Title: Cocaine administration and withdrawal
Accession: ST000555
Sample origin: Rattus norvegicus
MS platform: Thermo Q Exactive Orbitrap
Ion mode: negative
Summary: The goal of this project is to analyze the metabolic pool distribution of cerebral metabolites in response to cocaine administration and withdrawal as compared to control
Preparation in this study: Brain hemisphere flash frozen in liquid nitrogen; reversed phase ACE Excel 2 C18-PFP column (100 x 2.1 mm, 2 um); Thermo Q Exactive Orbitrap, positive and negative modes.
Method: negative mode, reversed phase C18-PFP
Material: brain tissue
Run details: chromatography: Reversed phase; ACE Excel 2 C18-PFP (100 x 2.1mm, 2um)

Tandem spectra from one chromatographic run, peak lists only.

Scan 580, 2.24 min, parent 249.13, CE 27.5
ProductMz;RelativeIntensity
73.97;27
112.90;32
130.90;1000
131.93;20
173.96;83
205.16;23

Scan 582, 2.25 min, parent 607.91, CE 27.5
ProductMz;RelativeIntensity
249.02;1000
356.13;35

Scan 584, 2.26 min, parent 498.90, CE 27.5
ProductMz;RelativeIntensity
249.12;1000

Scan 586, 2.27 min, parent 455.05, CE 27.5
ProductMz;RelativeIntensity
180.93;107
199.02;264
212.97;1000
241.14;24
357.09;109
357.99;21
364.34;34
410.23;53
412.01;20
417.57;25
422.11;20
437.03;418
438.12;111
455.27;23

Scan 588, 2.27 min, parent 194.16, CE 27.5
ProductMz;RelativeIntensity
121.99;50
123.01;1000
124.03;52
134.93;198
152.05;22
193.97;627

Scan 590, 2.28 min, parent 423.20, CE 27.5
ProductMz;RelativeIntensity
217.09;1000
218.13;118
261.05;46
379.10;345
380.15;54

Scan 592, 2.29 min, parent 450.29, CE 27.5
ProductMz;RelativeIntensity
244.15;21
288.00;167
316.16;46
330.14;46
360.14;1000
361.19;152
372.18;25
390.15;153
391.14;22
406.38;40
414.27;37
432.16;142
433.11;32

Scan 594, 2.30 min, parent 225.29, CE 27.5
ProductMz;RelativeIntensity
80.93;136
82.86;1000
84.01;26
125.05;101
130.07;38
143.09;221
143.85;23
180.95;57
192.04;42
207.03;537
208.17;132
209.06;68

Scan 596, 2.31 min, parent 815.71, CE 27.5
ProductMz;RelativeIntensity
426.19;31
446.24;37
544.35;26
582.99;29
685.45;27
762.80;33
775.58;142
776.40;26
784.42;477
785.07;677
788.52;108
789.43;25
791.72;49
793.55;357
794.49;61
797.58;1000
798.43;224
799.25;36
800.52;24
806.54;684

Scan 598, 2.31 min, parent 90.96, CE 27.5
ProductMz;RelativeIntensity
58.99;44
70.92;63
89.05;41
90.95;1000

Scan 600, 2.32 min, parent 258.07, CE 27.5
ProductMz;RelativeIntensity
178.10;43
198.94;1000
240.03;60

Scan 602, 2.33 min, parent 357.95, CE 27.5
ProductMz;RelativeIntensity
121.96;1000

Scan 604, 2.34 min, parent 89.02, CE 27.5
ProductMz;RelativeIntensity
88.87;1000

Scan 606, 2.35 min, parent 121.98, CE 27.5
ProductMz;RelativeIntensity
76.90;7
78.00;108
122.02;1000

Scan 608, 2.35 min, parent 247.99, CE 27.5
ProductMz;RelativeIntensity
134.00;508
203.91;1000

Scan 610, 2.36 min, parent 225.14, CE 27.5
ProductMz;RelativeIntensity
80.99;218
83.02;1000
84.03;34
125.01;90
126.04;25
143.02;224
180.95;25
192.00;100
207.08;601
208.21;92
209.13;66

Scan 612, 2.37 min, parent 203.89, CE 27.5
ProductMz;RelativeIntensity
73.96;38
97.00;57
99.20;49
107.91;40
115.87;229
117.01;143
130.00;39
142.02;157
143.10;64
147.30;70
148.88;45
159.06;1000
159.98;369
171.04;41
172.12;45
173.04;102
175.49;92
176.17;184
177.16;56
184.85;180
186.07;66
186.82;118

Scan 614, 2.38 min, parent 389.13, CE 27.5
ProductMz;RelativeIntensity
195.09;25
201.17;24
231.06;22
233.09;275
234.17;35
245.18;58
248.15;51
263.09;227
264.12;60
265.15;92
277.09;192
278.12;41
289.11;127
291.99;21
307.11;938
308.15;142
309.13;1000
310.18;192
371.03;20
371.98;21
374.07;49

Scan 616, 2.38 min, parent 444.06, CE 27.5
ProductMz;RelativeIntensity
190.15;30
191.96;217
207.05;87
283.07;59
383.17;295
400.13;1000
426.41;40
427.08;535

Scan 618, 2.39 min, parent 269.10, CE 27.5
ProductMz;RelativeIntensity
113.07;44
131.05;473
150.12;31
176.03;31
180.96;63
194.00;128
207.16;73
224.58;25
225.19;370
241.15;20
251.13;1000
252.06;24
255.07;57

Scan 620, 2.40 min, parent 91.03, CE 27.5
ProductMz;RelativeIntensity
58.97;56
70.97;59
88.97;53
90.90;1000

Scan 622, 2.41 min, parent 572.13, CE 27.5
ProductMz;RelativeIntensity
469.12;32
513.06;1000

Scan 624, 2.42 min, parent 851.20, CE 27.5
ProductMz;RelativeIntensity
272.11;34
426.20;26
499.18;104
517.29;50
741.12;216
741.98;31
749.88;69
750.54;34
798.14;31
811.12;97
811.93;27
820.13;1000
821.02;166
826.87;31
827.57;25
828.97;179
829.66;125
832.92;328
833.62;481
842.01;358

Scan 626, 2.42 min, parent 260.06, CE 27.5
ProductMz;RelativeIntensity
84.07;24
130.98;1000
132.03;21
199.10;22
215.98;33
217.11;41

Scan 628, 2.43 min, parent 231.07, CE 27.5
ProductMz;RelativeIntensity
73.88;743
155.92;1000
187.10;59
188.08;48

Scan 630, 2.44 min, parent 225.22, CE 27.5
ProductMz;RelativeIntensity
80.92;45
82.98;312
125.08;23
142.95;65
181.04;27
192.01;1000
193.03;204
207.12;158
208.15;23
209.21;26

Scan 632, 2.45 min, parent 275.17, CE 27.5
ProductMz;RelativeIntensity
108.96;83
126.94;1000
128.03;50
147.03;112
230.08;64
231.09;143

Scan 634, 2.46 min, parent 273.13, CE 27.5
ProductMz;RelativeIntensity
229.10;1000
230.21;39
255.15;29

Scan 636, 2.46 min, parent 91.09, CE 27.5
ProductMz;RelativeIntensity
58.94;62
70.97;80
88.85;48
90.88;1000

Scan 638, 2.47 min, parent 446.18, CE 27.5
ProductMz;RelativeIntensity
334.23;47
364.15;141
366.13;1000
367.20;160
401.33;22
402.19;24

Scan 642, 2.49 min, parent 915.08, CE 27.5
ProductMz;RelativeIntensity
773.07;36
782.10;138
782.96;38
785.96;71
795.08;509
796.03;195
802.14;83
803.80;567
804.57;1000
805.44;51
806.46;65
827.76;35
864.86;42
869.88;46
882.44;57
892.30;50
893.16;89
893.99;76
895.61;53
896.32;50
897.01;121
897.92;84

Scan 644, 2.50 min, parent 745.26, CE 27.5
ProductMz;RelativeIntensity
391.26;163
439.42;251
467.83;124
528.19;141
582.23;231
588.76;164
624.02;391
663.78;147
666.44;177
681.81;127
700.00;591
700.87;201
701.81;301
702.52;318
709.07;124
713.61;644
714.50;198
717.68;198
726.05;621
727.21;1000
733.23;240
734.86;450

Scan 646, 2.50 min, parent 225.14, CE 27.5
ProductMz;RelativeIntensity
80.97;106
83.01;1000
83.97;29
125.02;88
126.03;30
143.04;211
178.31;22
180.19;30
180.96;24
192.10;112
193.97;32
207.13;608
208.20;46
209.16;102

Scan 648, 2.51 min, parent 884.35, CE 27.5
ProductMz;RelativeIntensity
755.51;50
764.35;188
764.96;208
773.54;1000
774.40;103
833.75;33
865.54;47
866.54;37

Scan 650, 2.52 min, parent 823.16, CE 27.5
ProductMz;RelativeIntensity
426.31;29
446.22;25
544.20;26
769.75;27
779.20;23
782.64;86
783.45;55
791.70;719
792.60;272
795.67;77
796.42;29
798.46;22
799.10;37
800.63;228
801.50;37
804.64;708
805.62;185
813.62;1000

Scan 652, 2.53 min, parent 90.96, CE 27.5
ProductMz;RelativeIntensity
58.99;46
70.90;82
88.83;32
90.87;1000

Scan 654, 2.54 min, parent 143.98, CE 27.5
ProductMz;RelativeIntensity
124.97;7
143.94;1000

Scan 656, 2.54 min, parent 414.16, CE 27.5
ProductMz;RelativeIntensity
190.07;182
251.01;189
252.00;27
294.07;37
310.50;25
334.18;56
335.14;24
337.75;92
341.03;450
342.05;78
353.06;230
354.16;102
355.14;179
369.05;30
370.05;328
371.05;32
378.07;32
379.14;40
395.09;64
396.09;275
397.08;1000
398.05;156

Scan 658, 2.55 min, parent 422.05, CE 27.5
ProductMz;RelativeIntensity
331.26;44
334.09;67
377.11;26
378.06;365
379.10;40
392.31;35
403.08;29
405.00;1000
406.04;76

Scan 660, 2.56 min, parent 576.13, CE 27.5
ProductMz;RelativeIntensity
414.10;53
500.23;28
517.07;67
559.15;1000

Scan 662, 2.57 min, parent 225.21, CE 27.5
ProductMz;RelativeIntensity
80.99;147
82.96;1000
84.05;39
125.13;56
142.93;223
181.06;25
207.15;504
208.06;67
209.10;84

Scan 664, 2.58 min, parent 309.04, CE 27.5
ProductMz;RelativeIntensity
264.98;1000
266.10;32

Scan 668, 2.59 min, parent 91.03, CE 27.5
ProductMz;RelativeIntensity
59.01;60
70.96;111
88.97;50
91.00;1000

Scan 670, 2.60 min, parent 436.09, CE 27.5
ProductMz;RelativeIntensity
245.01;21
284.95;23
341.13;68
342.09;21
345.17;23
360.01;78
363.05;35
376.96;98
418.48;94
419.11;1000
420.05;203

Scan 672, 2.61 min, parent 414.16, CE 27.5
ProductMz;RelativeIntensity
148.07;24
189.96;194
192.09;30
275.09;25
293.21;34
294.08;49
323.17;23
334.13;41
341.14;508
342.12;41
352.29;26
353.05;306
354.07;29
355.12;32
370.15;32
378.11;27
379.16;33
396.39;350
397.05;1000
398.05;58

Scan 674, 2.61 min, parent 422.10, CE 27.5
ProductMz;RelativeIntensity
334.02;65
377.41;56
378.09;320
379.11;21
405.06;1000
406.15;40

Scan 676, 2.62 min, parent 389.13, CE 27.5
ProductMz;RelativeIntensity
195.04;30
230.18;23
231.12;26
233.12;30
245.13;66
248.16;72
263.11;338
264.11;58
289.13;147
290.18;32
292.12;34
307.13;1000
308.13;132
309.09;54
374.06;23

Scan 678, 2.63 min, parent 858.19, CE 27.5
ProductMz;RelativeIntensity
426.43;34
517.28;38
725.94;49
748.04;255
749.01;44
756.97;49
757.78;31
784.12;22
804.81;22
818.24;92
819.07;42
827.16;1000
828.03;171
831.24;25
834.24;46
836.20;267
836.99;43
840.17;718
840.95;234
841.89;25
848.89;304
849.55;62

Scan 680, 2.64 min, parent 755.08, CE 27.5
ProductMz;RelativeIntensity
682.00;21
710.98;242
711.98;46
718.10;217
718.94;37
723.98;47
732.85;1000
733.57;908
739.76;217
740.56;268
745.72;27

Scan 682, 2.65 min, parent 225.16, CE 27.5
ProductMz;RelativeIntensity
81.05;184
82.97;1000
83.97;40
124.96;62
142.99;249
144.11;22
181.01;38
192.06;43
207.08;548
208.14;44
209.09;26

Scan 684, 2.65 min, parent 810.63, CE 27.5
ProductMz;RelativeIntensity
324.19;173
537.96;311
542.06;298
550.26;190
655.01;235
698.94;359
722.96;247
738.01;180
750.05;279
764.70;409
765.83;329
776.95;186
778.41;194
787.74;488
791.37;474
792.21;1000
793.17;524
793.97;478
794.62;223
796.56;569
800.47;393
801.89;198

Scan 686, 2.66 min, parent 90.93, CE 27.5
ProductMz;RelativeIntensity
59.03;52
70.93;72
88.94;61
90.87;1000

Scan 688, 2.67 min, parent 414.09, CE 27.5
ProductMz;RelativeIntensity
190.06;95
282.21;26
293.05;27
294.07;28
338.10;343
341.10;223
342.10;25
353.07;124
354.99;1000
369.08;21
378.98;28
395.01;25
396.12;180
397.10;537
398.13;41

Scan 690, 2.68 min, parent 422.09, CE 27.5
ProductMz;RelativeIntensity
334.11;58
377.36;51
378.04;240
379.04;21
404.95;1000
406.04;71

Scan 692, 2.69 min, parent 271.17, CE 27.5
ProductMz;RelativeIntensity
113.01;74
130.98;1000
132.10;43
181.97;40
191.87;49
196.04;491
197.15;122
209.14;114
227.02;405
230.12;50
252.23;27
253.08;119

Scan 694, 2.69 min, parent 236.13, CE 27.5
ProductMz;RelativeIntensity
88.00;1000
88.87;30
103.05;27
117.51;45
146.94;595
148.12;60
163.95;220
175.12;21
189.95;22
191.11;49
192.04;337
192.88;46
216.89;107
218.02;98
220.07;254
221.25;45
222.45;21

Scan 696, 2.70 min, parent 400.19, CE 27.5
ProductMz;RelativeIntensity
190.04;91
191.99;378
206.98;178
383.03;1000

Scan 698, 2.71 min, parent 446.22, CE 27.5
ProductMz;RelativeIntensity
334.13;77
364.18;144
366.13;1000
367.21;178

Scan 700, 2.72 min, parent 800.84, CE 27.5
ProductMz;RelativeIntensity
383.19;112
400.04;1000
783.33;22
784.42;20

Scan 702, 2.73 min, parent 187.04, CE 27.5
ProductMz;RelativeIntensity
79.89;217
80.96;217
106.86;371
107.99;27
142.93;9
186.93;1000
